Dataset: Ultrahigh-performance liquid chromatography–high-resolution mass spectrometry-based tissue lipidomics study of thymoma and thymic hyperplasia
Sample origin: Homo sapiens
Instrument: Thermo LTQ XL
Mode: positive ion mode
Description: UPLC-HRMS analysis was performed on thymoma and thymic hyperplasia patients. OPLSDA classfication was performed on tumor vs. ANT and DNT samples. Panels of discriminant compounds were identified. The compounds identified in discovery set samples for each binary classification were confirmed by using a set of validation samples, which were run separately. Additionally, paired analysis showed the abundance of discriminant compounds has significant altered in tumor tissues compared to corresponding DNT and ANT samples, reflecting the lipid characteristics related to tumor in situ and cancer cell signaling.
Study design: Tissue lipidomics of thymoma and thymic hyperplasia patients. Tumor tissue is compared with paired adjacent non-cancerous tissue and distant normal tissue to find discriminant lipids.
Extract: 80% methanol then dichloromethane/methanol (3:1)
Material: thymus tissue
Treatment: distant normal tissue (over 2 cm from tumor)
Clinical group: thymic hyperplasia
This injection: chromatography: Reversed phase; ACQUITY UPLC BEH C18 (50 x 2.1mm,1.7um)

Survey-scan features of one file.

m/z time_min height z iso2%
901.872 16.82 1.1e4 1 -
875.157 16.82 1.0e4 - -
918.811 16.82 9.7e3 1 -
883.774 16.82 9.5e3 - -
855.735 16.82 6.3e3 - -
954.847 16.83 3.1e4 - -
902.843 16.83 2.6e4 - -
103.317 16.83 1.3e4 - -
1046.855 16.83 1.1e4 - -
429.393 16.83 1.1e4 - -
384.369 16.83 9.9e3 - -
190.861 16.83 4.0e3 - -
393.290 16.86 5.8e3 - -
118.122 16.86 4.8e3 - -
874.722 16.88 2.2e4 - -
874.873 16.88 1.8e4 - -
874.667 16.88 1.2e4 - -
918.832 16.88 8.5e3 - -
931.769 16.88 7.2e3 - -
875.916 16.88 6.4e3 - -
126.055 16.88 4.9e3 - -
256.176 16.88 4.5e3 - -
916.831 16.89 3.7e4 - -
453.388 16.89 5.6e3 - -
919.714 16.89 5.4e3 - -
914.815 16.91 3.5e4 - -
198.294 16.91 2.4e4 - -
875.867 16.91 1.6e4 - -
244.191 16.91 7.4e3 - -
893.759 16.91 5.4e3 - -
168.123 16.91 3.6e3 - -
144.065 16.91 3.5e3 - -
384.335 16.93 2.2e4 - -
955.850 16.93 1.6e4 - -
942.845 16.93 1.4e4 - -
867.744 16.93 4.4e3 - -
100.075 16.93 4.4e3 - -
265.008 16.93 3.9e3 - -
893.699 16.94 8.5e3 1 -
931.776 16.94 5.3e3 - -
428.392 16.94 4.9e3 - -
423.306 16.94 4.1e3 - -
917.833 16.96 2.7e4 - -
928.810 16.96 9.0e3 - -
429.389 16.96 6.1e3 - -
709.514 16.96 5.8e3 - -
195.123 16.96 5.7e3 - -
841.727 16.96 4.9e3 - -
200.167 16.99 1.1e4 - -
137.045 16.99 7.4e3 - -
876.599 17.00 5.2e3 - -
200.163 17.02 1.7e4 - -
957.865 17.02 1.4e4 - -
881.825 17.02 5.4e3 - -
191.086 17.02 4.6e3 - -
100.650 17.03 2.9e4 - -
198.295 17.03 2.3e4 - -
871.716 17.03 1.4e4 1 -
930.824 17.03 1.1e4 - -
960.895 17.03 7.5e3 1 -
1047.868 17.03 7.2e3 1 -
219.454 17.03 7.1e3 - -
241.561 17.03 5.5e3 - -
225.958 17.03 5.5e3 - -
198.214 17.03 5.2e3 - -
524.660 17.03 4.2e3 - -
361.366 17.03 3.1e3 - -
903.781 17.05 2.0e4 1 -
219.204 17.05 1.3e4 - -
429.442 17.05 1.1e4 - -
800.642 17.05 9.9e3 - -
225.707 17.05 9.0e3 - -
920.826 17.05 7.7e3 - -
577.488 17.05 6.3e3 - -
138.091 17.05 5.2e3 - -
212.699 17.05 3.9e3 - -
163.133 17.05 3.5e3 - -
296.259 17.05 3.5e3 - -
212.149 17.05 3.4e3 - -
103.429 17.06 2.5e4 - -
956.862 17.06 2.2e4 - -
876.749 17.06 2.2e4 1 -
876.891 17.06 1.6e4 1 -
876.874 17.06 1.4e4 1 -
944.862 17.06 1.2e4 - -
876.920 17.06 1.1e4 - -
946.843 17.06 1.1e4 1 -
429.449 17.06 1.0e4 - -
876.688 17.06 1.0e4 1 -
877.874 17.06 8.7e3 - -
618.397 17.06 6.7e3 - -
241.564 17.06 6.2e3 - -
981.867 17.06 6.0e3 - -
933.788 17.06 5.8e3 - -
294.577 17.06 5.2e3 - -
876.999 17.06 5.2e3 - -
426.321 17.06 5.1e3 - -
103.540 17.06 5.0e3 - -
110.060 17.06 4.7e3 - -
283.451 17.06 4.0e3 - -
